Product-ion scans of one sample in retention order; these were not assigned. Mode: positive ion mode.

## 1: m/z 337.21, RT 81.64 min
# 60-100%
319.3567
# 25-60%
263.2665
# 5-25%
123.1464, 163.1424, 176.1074, 223.0680, 225.2541, 251.1155, 270.1880, 279.2026, 281.3250, 295.3187, 308.2810, 320.1565

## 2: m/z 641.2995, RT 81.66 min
# 60-100%
624.1838
# 25-60%
267.3276
# 5-25%
339.9851, 524.6394, 622.9283
# 0-5%
153.2005, 165.1418, 256.3228, 265.1442, 311.2858, 419.4112, 437.4695, 585.3115, 624.8116

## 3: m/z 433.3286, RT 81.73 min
# 60-100%
127.0764, 141.1090, 275.0949, 289.1539
# 25-60%
85.0978, 293.1858, 307.1617
# 5-25%
99.0877, 149.0058, 320.8172, 323.0097, 415.3556, 416.3049
# 0-5%
287.9973

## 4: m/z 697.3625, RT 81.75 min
# 60-100%
323.3013, 680.2787
# 5-25%
305.2733, 311.2898, 340.0005, 566.7343, 580.7971, 678.6602
# 0-5%
337.2006, 552.7448, 599.7633, 639.7231, 654.5341, 655.5736

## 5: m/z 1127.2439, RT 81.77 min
# 60-100%
1109.3961, 1110.3619
# 5-25%
549.6207, 705.6508, 758.8050, 789.6511, 889.9563, 928.9787, 1046.3860, 1067.3086, 1083.8302, 1092.3748, 1093.3373, 1097.2632

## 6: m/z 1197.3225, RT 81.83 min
# 60-100%
1179.7899
# 25-60%
1160.1896
# 5-25%
356.3480, 768.3313, 802.5979, 856.9305, 872.1346, 924.8284, 937.8770, 1079.3594, 1086.3533, 1137.4551, 1151.3491, 1180.5460

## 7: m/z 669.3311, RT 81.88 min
# 60-100%
295.2761, 652.3389
# 5-25%
312.3632, 340.0847, 552.8041, 651.1101
# 0-5%
283.2777, 311.3062, 321.1374, 323.2833, 538.7179, 550.8676, 610.5966, 632.6550

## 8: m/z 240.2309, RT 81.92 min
# 60-100%
182.1027, 194.1591, 222.1934, 223.2119
# 25-60%
141.1552, 164.2135, 169.1924, 181.1818
# 5-25%
155.1292, 166.2052, 168.1706, 195.1811, 206.2089, 207.2510

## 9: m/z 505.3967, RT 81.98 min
# 60-100%
487.4651
# 25-60%
431.2214, 461.4427, 488.5047, 489.3348, 497.3385
# 5-25%
271.2462, 277.2686, 329.3246, 411.2893, 437.4505, 446.0931, 447.3543, 449.2487

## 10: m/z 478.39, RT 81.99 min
# 60-100%
419.8504
# 25-60%
360.8370
# 5-25%
102.1269, 167.9927, 304.9019, 322.9125
# 0-5%
96.0867, 116.9612, 278.7106, 320.9146, 405.1350, 406.1999, 453.3163

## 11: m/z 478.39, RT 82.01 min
# 60-100%
460.3081, 478.3839
# 25-60%
461.3051
# 5-25%
167.9587, 302.9531, 366.3416, 376.3485, 418.1798, 420.3688, 423.3665, 436.4033, 437.4960, 443.2850, 444.4196

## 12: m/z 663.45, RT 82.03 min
# 60-100%
607.4562
# 5-25%
551.3531, 646.8157

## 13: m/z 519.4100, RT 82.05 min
# 60-100%
501.4259, 502.4935
# 25-60%
460.3444, 473.0903, 510.4971, 511.3829
# 5-25%
382.2917, 387.4684, 388.2666, 431.7662, 459.3308, 461.4335, 484.2841, 492.3780

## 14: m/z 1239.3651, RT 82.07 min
# 60-100%
1222.2262, 1223.1271
# 25-60%
1014.0349, 1080.3762, 1223.7338, 1232.5507
# 5-25%
539.2788, 604.7446, 1011.6230, 1106.0055, 1128.5804, 1152.3861, 1204.3751, 1213.4012

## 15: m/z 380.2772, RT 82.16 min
# 60-100%
362.3745
# 25-60%
336.3318, 363.3759
# 5-25%
102.1339, 149.1314, 197.2197, 293.1815, 294.0992, 295.1463, 319.3051, 320.2603, 338.2608, 344.9724, 352.3047

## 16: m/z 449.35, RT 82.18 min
# 60-100%
141.1673, 290.2271, 291.1853
# 25-60%
85.1066, 289.1957, 308.2452, 449.3526
# 5-25%
307.3160, 309.3295, 431.4932, 432.4089
# 0-5%
150.1959, 389.2492, 408.3925

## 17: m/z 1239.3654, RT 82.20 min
# 60-100%
1221.4818, 1222.2980
# 25-60%
546.7469, 908.1322, 987.8347, 1189.4257, 1191.7319, 1202.4904, 1204.8285
# 5-25%
354.7831, 356.4301, 550.4600, 608.0552, 635.2649

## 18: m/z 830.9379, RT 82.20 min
# 60-100%
830.9388
# 0-5%
184.0730

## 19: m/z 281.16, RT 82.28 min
# 60-100%
149.0220, 150.0259, 151.0271
# 25-60%
281.1608
# 5-25%
125.1190, 150.0058, 181.9202, 199.0918, 202.8007, 208.1749

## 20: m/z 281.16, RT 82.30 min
# 60-100%
207.0869
# 25-60%
206.1071
# 5-25%
149.1352, 150.0635, 151.0713, 205.1169, 263.2657
# 0-5%
113.0817, 167.1998, 210.1041, 221.1976, 235.2783, 245.2990, 254.2729

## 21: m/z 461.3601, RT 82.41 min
# 60-100%
141.0852, 289.0744, 303.0607
# 25-60%
85.1057, 99.0884, 155.0936, 307.2292, 321.1364
# 5-25%
83.0861, 149.0631
# 0-5%
166.9546, 403.3145, 443.4011, 444.2940

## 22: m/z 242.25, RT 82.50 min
# 60-100%
242.2528
# 25-60%
182.1290, 183.0669, 224.2335
# 5-25%
140.1110, 196.1945, 200.0291, 225.2197
# 0-5%
169.9553, 181.0415, 185.1389, 198.1078, 209.1034, 213.1801

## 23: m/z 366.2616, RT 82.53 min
# 60-100%
322.3490, 348.2809, 349.3637
# 25-60%
308.9988, 321.2835
# 5-25%
200.1155, 235.2311, 296.2280, 296.8357, 306.2547, 307.1188, 308.1678, 311.1804, 340.1918

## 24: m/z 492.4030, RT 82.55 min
# 60-100%
447.3522, 474.4794
# 25-60%
475.3672, 476.2761
# 5-25%
255.3008, 265.1670, 270.2179, 379.3275, 390.3165, 432.4556, 433.3039, 434.3642, 436.2706, 483.9170

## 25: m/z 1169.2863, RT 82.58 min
# 60-100%
1152.3912
# 25-60%
566.5189, 713.8569, 809.8586, 842.1583, 1085.9398, 1110.3226, 1112.0194, 1153.4441
# 5-25%
630.5345, 898.8850, 904.1337, 1082.3696, 1166.2328

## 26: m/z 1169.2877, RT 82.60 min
# 60-100%
1135.1257, 1151.5270
# 25-60%
706.7471, 899.5255, 1125.2690, 1152.4231
# 5-25%
675.7154, 700.7272, 840.8809, 960.1002, 977.3048, 1085.0204, 1120.5991, 1126.2357

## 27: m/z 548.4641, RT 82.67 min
# 60-100%
489.4165, 530.5182, 531.4201
# 25-60%
169.0689, 313.1967, 418.3665, 436.4519, 461.3351, 462.8933, 490.3681, 491.4879, 532.5532, 540.7249
# 5-25%
539.9009

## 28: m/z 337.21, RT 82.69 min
# 60-100%
319.3450
# 25-60%
245.2632, 250.1522, 320.3771
# 5-25%
169.1912, 183.2011, 225.2563, 253.0194, 257.2727, 267.3129, 280.7968, 291.2895, 309.2502, 314.1279

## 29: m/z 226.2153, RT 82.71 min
# 60-100%
208.1620
# 25-60%
166.1743, 180.2197, 209.1702
# 5-25%
57.9934, 141.1618, 150.1817, 152.1308, 164.1726, 167.1643, 184.0884, 185.1425, 186.0264, 193.2315

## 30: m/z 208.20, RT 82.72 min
# 60-100%
100.1115
# 25-60%
182.1906

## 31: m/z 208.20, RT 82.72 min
# 60-100%
149.0954, 180.1763, 190.1407, 191.0940
# 25-60%
139.1476, 167.2030
# 5-25%
164.1157, 168.1465

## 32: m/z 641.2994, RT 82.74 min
# 60-100%
267.2316, 624.4047
# 25-60%
340.0761, 623.7534
# 5-25%
524.6447, 556.4543, 583.2960, 622.6105
# 0-5%
221.2075, 381.3516, 551.4404, 581.3587, 597.6695, 614.4186

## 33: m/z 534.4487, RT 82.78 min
# 60-100%
474.8698
# 25-60%
288.9088, 415.8568
# 5-25%
101.1369, 105.0780, 217.1539, 240.8557, 277.7420, 281.0574, 300.9082, 347.9216, 356.8558, 433.8641, 475.8686

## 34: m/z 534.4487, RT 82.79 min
# 60-100%
473.8798, 517.4692
# 25-60%
415.8153, 474.9046, 516.6100, 518.4317
# 5-25%
171.1200, 253.1960, 282.3488, 299.1964, 362.4048, 424.3508, 476.0876, 507.4665

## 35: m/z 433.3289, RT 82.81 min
# 60-100%
127.0844, 275.0871, 289.1540
# 25-60%
293.1384
# 5-25%
149.0473, 288.2546, 307.1597, 321.0252, 322.9736, 415.2880, 416.2581
# 0-5%
140.0603, 153.8650, 318.9467

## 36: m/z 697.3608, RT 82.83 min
# 60-100%
323.2963, 680.2493
# 5-25%
340.0745, 566.6899, 580.7479, 638.5897, 639.3890, 678.7538
# 0-5%
473.2630, 550.5063, 552.6706, 610.5443, 613.4518, 678.0067

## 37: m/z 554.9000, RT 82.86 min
# 60-100%
537.8655
# 25-60%
537.1165
# 5-25%
271.3153, 281.1133, 470.2213, 494.3411, 495.0433, 497.3513, 538.5340
# 0-5%
314.3621, 385.1160, 386.9686, 415.0961, 496.1521

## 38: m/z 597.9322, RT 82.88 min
# 60-100%
580.5728, 581.5632
# 25-60%
537.6377, 538.2763, 539.4988
# 5-25%
251.7704, 329.3391, 352.2907, 359.3466, 387.4090, 443.2795, 513.2571, 540.4406, 542.5259

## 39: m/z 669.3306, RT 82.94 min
# 60-100%
652.2203
# 5-25%
340.0465, 436.1897, 552.8196, 609.4704, 650.4965
# 0-5%
437.2652, 499.4908, 551.0237, 556.9657, 593.2672, 633.8743, 635.4904, 652.9644

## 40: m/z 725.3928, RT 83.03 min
# 60-100%
608.6692, 666.6285, 707.6057
# 25-60%
708.4426
# 5-25%
333.3283, 340.0465, 350.8978, 364.3105, 365.3275, 413.2728, 580.8696, 627.6683, 640.2796, 665.5359

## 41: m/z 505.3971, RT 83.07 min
# 60-100%
227.1815, 464.3333, 497.0483
# 25-60%
159.0319, 309.0921, 311.2575, 323.3746, 362.2755, 408.0598, 408.8567, 445.0475, 446.3330, 449.5106, 470.3777

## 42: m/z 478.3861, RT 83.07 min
# 60-100%
419.8504
# 25-60%
360.8373
# 5-25%
102.1269, 167.9933, 263.9002, 304.9022, 322.9131, 418.8624
# 0-5%
97.0406, 99.9286, 174.9435, 272.8713, 302.9023, 428.0149

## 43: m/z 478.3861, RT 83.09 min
# 60-100%
460.3319
# 25-60%
419.1313, 433.3725, 461.2573
# 5-25%
123.0619, 293.9587, 295.2801, 309.3006, 365.3265, 393.7824, 420.0153, 436.8843, 443.3318, 462.3844

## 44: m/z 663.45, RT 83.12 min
# 60-100%
495.2632
# 25-60%
551.3262
# 5-25%
439.2010, 607.3883

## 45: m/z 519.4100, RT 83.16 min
# 60-100%
501.5799, 502.5396
# 25-60%
401.3006, 459.3248, 461.2828
# 5-25%
311.2401, 336.9175, 434.1849, 441.4359, 462.2163, 474.0226, 476.3446, 503.4388, 510.1605

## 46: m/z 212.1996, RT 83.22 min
# 60-100%
58.0482, 86.0881, 141.1681, 194.1697
# 25-60%
155.1508, 179.1777
# 5-25%
108.0993, 124.1469, 150.1169, 156.0032, 168.1542, 171.0955, 177.1689, 196.0370

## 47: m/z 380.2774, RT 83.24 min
# 60-100%
362.3945, 363.3213
# 25-60%
268.1812, 319.9314
# 5-25%
161.0666, 212.1352, 291.2500, 295.2673, 298.1464, 321.2870, 324.3379, 336.3657, 338.2661, 344.4054

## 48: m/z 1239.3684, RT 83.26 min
# 60-100%
1222.5131
# 25-60%
1096.0779, 1233.4746
# 5-25%
394.3499, 591.6345, 618.9052, 909.0862, 918.0836, 1028.0710, 1126.9718, 1143.8915, 1193.7845, 1203.3290, 1221.5352

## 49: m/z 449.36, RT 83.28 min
# 60-100%
141.1697, 142.1786, 290.2232, 291.1435
# 25-60%
99.1069, 289.2780, 308.3106, 309.1828
# 5-25%
149.0447, 288.3498, 389.2112, 391.0858, 431.4091, 432.3939

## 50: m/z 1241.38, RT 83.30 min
# 60-100%
1089.5256, 1223.4286
# 25-60%
427.3032, 700.6787, 911.7659, 1060.1849, 1143.7573, 1187.3225, 1224.5840
# 5-25%
630.4033, 692.5791, 780.7045, 1101.2552, 1166.7958

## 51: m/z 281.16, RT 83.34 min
# 60-100%
149.0229, 150.0261, 151.0275
# 5-25%
110.1149, 112.0157, 193.9917, 195.8530, 235.7340, 238.0092, 258.9548, 264.2389

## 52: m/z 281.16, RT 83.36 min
# 60-100%
207.0836
# 25-60%
206.0777
# 5-25%
149.0796, 150.0649, 151.0595, 205.1166, 263.2365, 264.2740
# 0-5%
153.1751, 164.0856, 225.2772, 238.9279, 245.2986, 246.2911

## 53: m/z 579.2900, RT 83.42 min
# 60-100%
301.1043
# 25-60%
562.6611
# 5-25%
519.1906
# 0-5%
239.1504, 265.1963, 268.2632, 296.3445, 324.3863, 521.4138, 560.7084, 561.5259, 571.0685

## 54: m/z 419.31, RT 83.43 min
# 60-100%
360.8374
# 5-25%
149.0224, 359.8235
# 0-5%
106.0462, 145.0364, 166.9946, 273.8643, 274.1584, 276.0910, 307.1899

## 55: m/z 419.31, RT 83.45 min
# 60-100%
275.1283
# 25-60%
127.0807, 149.1035, 261.1642
# 5-25%
71.0926, 113.1120, 141.1767, 289.2746, 293.1874, 359.3036, 363.2048, 383.4128, 401.4769, 402.3448

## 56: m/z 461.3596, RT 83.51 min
# 60-100%
141.1497, 155.1125, 289.1786, 303.1421
# 25-60%
99.1140, 307.2654, 321.2340
# 5-25%
149.1316, 288.1465, 443.3434
# 0-5%
167.1648, 401.3776, 403.3098, 444.3970

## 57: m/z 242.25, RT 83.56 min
# 60-100%
182.1134, 184.1568
# 25-60%
143.1348, 183.1725
# 5-25%
86.0239, 196.0830, 200.1732, 224.2334, 225.1727
# 0-5%
85.0728, 166.8818, 207.1948, 215.1711, 225.9295

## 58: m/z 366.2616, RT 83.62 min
# 60-100%
308.7718, 348.3768, 349.1518
# 25-60%
306.3558, 322.3090, 340.1201
# 5-25%
196.2142, 224.2831, 236.0170, 277.8520, 293.1873, 307.1872, 321.2270, 323.3480

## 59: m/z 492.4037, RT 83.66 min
# 60-100%
447.4448, 474.3688
# 25-60%
475.4296
# 5-25%
278.2799, 283.1190, 383.1773, 406.2179, 433.3846, 434.4523, 435.2709, 448.4651, 454.2762, 465.3566, 476.2248

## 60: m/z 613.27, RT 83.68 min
# 60-100%
596.2031
# 5-25%
239.1963, 340.0364, 356.2239, 357.2610, 358.1012, 553.4280, 578.8301, 594.8953
# 0-5%
284.2119, 469.3768, 496.6744, 539.5363, 555.3320

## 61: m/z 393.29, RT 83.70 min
# 60-100%
149.0056, 280.1280, 281.1376, 375.4215, 376.2878
# 25-60%
113.0845, 150.0898, 151.0014, 279.1344
# 5-25%
70.9586, 263.3089, 274.8063, 333.3044, 349.2141

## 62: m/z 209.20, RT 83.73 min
# 60-100%
149.0285, 191.0286
# 25-60%
167.0750
# 5-25%
139.1594
# 0-5%
166.1936, 189.0053

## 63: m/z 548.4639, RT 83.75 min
# 60-100%
490.4603, 530.5454, 531.5749
# 25-60%
463.6517, 488.1539, 489.3702, 540.7760
# 5-25%
211.2537, 345.3928, 395.1801, 447.2863, 475.5545, 484.4318, 532.2200

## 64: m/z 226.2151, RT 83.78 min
# 60-100%
166.0990, 180.1835, 208.1008
# 25-60%
140.1856, 209.1572
# 5-25%
58.0816, 136.1229, 142.1040, 167.1571, 168.2041, 181.1481, 185.1342, 191.0237, 193.2014

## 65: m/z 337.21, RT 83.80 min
# 60-100%
319.2676
# 25-60%
277.1940, 320.3306
# 5-25%
123.0619, 140.1858, 163.1057, 169.1491, 197.1589, 212.9974, 217.1575, 238.3010, 259.7159, 293.1155, 302.2964

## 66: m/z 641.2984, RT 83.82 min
# 60-100%
624.2202
# 25-60%
340.1182
# 5-25%
622.8858
# 0-5%
249.2421, 284.3223, 327.3370, 403.7209, 409.2746, 419.1255, 524.7075, 567.6661, 581.6702, 621.8196, 624.8212

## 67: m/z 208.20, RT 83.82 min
# 60-100%
100.1117
# 25-60%
182.1888

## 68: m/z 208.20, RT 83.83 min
# 60-100%
182.1971, 191.0992
# 25-60%
149.1086
# 5-25%
78.9756, 135.0391, 152.0764, 166.1118
# 0-5%
163.1811, 168.0349

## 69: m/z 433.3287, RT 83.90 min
# 60-100%
127.0886, 141.1209, 275.2495, 289.1089
# 25-60%
85.1060, 293.2388, 307.1436
# 5-25%
149.0415, 320.9185, 415.3253, 416.3694
# 0-5%
167.1254, 287.1876, 323.0066

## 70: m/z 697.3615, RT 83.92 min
# 60-100%
680.2061
# 25-60%
323.3856, 580.7206
# 5-25%
311.2977, 340.0648, 637.7256, 639.4979, 678.8988
# 0-5%
327.3848, 549.7280, 550.7313, 552.7133, 612.3968, 662.6974

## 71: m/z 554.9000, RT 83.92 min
# 60-100%
297.3340
# 25-60%
296.3285, 298.3366, 536.5995
# 5-25%
90.0689, 113.9050, 125.9795, 139.1633, 166.1765, 301.3263, 338.1290, 446.1343, 481.9417, 512.0886

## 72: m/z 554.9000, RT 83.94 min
# 60-100%
537.8110
# 5-25%
309.2542, 469.3860, 470.4467, 536.6767, 538.5594
# 0-5%
270.2445, 271.3151, 314.3585, 327.2420, 415.2233, 421.3835, 497.4267, 520.0398

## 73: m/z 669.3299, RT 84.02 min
# 60-100%
295.2494, 652.3412
# 25-60%
651.6473
# 5-25%
277.3240, 340.0449, 552.6075, 609.4815
# 0-5%
284.3123, 311.3464, 312.3281, 423.3096, 436.1370, 489.4485, 587.1136

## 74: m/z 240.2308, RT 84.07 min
# 60-100%
72.0988, 169.1941, 182.1270, 194.2073, 222.2585, 223.1184
# 25-60%
154.1971, 168.1861, 181.2184, 198.1667
# 5-25%
83.1063, 143.1818, 208.1806, 212.2389

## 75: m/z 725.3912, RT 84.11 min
# 60-100%
351.3379, 608.7665, 666.5678, 708.4561
# 25-60%
333.3829, 339.9155, 364.4059, 365.3574, 707.6226
# 5-25%
361.2236, 627.4934, 641.1530, 667.5681, 706.7669

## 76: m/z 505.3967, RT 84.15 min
# 60-100%
487.4373, 488.4881
# 25-60%
445.4104, 447.2425, 496.9618
# 5-25%
163.1942, 193.0099, 345.1418, 347.4133, 377.4066, 420.5044, 469.5373, 489.4100, 497.5646

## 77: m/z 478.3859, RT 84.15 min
# 60-100%
419.8503
# 25-60%
360.8371
# 5-25%
102.1271, 167.9928, 263.9014, 304.9027, 322.9137
# 0-5%
108.0192, 141.1049, 163.9540, 203.9590, 377.4326, 389.2129, 418.8537

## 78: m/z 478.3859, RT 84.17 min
# 60-100%
460.4138, 461.3891
# 25-60%
419.4239
# 5-25%
327.3744, 393.1184, 415.1458, 420.2027, 421.3289, 433.3575, 436.3182, 443.5129, 446.3146, 451.3510, 464.4279

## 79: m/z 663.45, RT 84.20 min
# 60-100%
495.2630
# 25-60%
551.3256
# 5-25%
439.2006, 607.3870
# 0-5%
663.4568

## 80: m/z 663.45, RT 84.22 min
# 60-100%
607.3599
# 5-25%
551.3268, 646.7238

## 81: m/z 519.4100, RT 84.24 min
# 60-100%
501.5561
# 25-60%
435.2155, 443.3517, 459.4742, 461.2445, 502.4216, 503.1904
# 5-25%
252.1501, 337.1778, 383.3479, 460.5369, 486.4620, 492.5997, 516.1939

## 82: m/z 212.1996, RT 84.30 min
# 60-100%
58.0582, 141.1856, 194.1814, 195.2404
# 25-60%
86.1216, 180.1943
# 5-25%
112.1184, 114.0225, 136.0578, 140.1355, 152.1114, 154.0876, 170.1432, 177.0436

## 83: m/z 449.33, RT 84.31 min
# 60-100%
141.1496, 142.1571, 290.2021, 291.1636
# 25-60%
99.1351, 289.1703, 308.3190, 309.2651
# 5-25%
431.4731, 432.4497
# 0-5%
150.0747, 389.2285, 408.4004, 413.1131

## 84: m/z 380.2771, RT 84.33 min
# 60-100%
362.4087, 363.2695
# 25-60%
246.0185, 296.2079, 321.2687
# 5-25%
123.0442, 237.1872, 280.2269, 281.0602, 284.0496, 319.1218, 324.3669, 345.1144, 361.6547

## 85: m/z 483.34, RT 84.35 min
# 60-100%
329.1049, 423.4670, 465.4499, 466.5238
# 25-60%
343.3714, 425.3264, 451.6599
# 5-25%
241.0165, 301.3639, 339.7244, 341.3655, 439.1098

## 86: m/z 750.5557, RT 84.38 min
# 60-100%
364.3499, 390.3444, 732.6736
# 25-60%
387.2846, 626.7783
# 5-25%
361.3702, 493.5473, 494.5204, 577.9265, 692.6426, 707.6803, 714.2628, 723.7012, 733.5330

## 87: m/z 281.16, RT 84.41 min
# 60-100%
149.0226, 150.0263, 151.0272
# 25-60%
281.1594
# 5-25%
172.0354, 205.0710, 212.7699, 254.2128, 264.2411, 271.6989

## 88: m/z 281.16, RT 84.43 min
# 60-100%
207.1095
# 25-60%
206.0897
# 5-25%
149.0853, 150.0627, 150.9891, 205.1813, 263.2581, 264.2495
# 0-5%
154.9995, 182.1266, 221.0268, 222.2023, 235.2445, 253.0972

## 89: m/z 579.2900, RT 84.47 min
# 60-100%
301.0972
# 5-25%
562.6364
# 0-5%
296.3501, 301.8712, 385.7272, 519.3803, 520.6202, 521.2845, 560.4802, 561.5850, 571.0511

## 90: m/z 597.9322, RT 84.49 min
# 60-100%
580.5931
# 25-60%
512.5837, 540.4166, 581.5826
# 5-25%
339.2259, 371.4217, 424.3654, 468.2405, 521.3639, 526.2552, 537.5599, 553.6365, 554.6011, 579.5022

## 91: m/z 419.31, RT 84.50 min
# 60-100%
360.8371
# 5-25%
149.0231
# 0-5%
99.0559, 144.1012, 168.8436, 210.9871, 273.8612, 287.2617, 300.9799, 309.9420

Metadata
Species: Homo sapiens
Mass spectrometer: LTQ Orbitrap Velos
Study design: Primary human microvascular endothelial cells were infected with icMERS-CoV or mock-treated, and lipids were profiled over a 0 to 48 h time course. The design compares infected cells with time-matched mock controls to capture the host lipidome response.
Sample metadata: material: primary human microvascular endothelial cells; time: 0 h; extract: MPLEx chloroform phase (lipids); treatment: icMERS-CoV infection; method: lipidomics, positive mode, HSS T3 column, LTQ Orbitrap Velos
Data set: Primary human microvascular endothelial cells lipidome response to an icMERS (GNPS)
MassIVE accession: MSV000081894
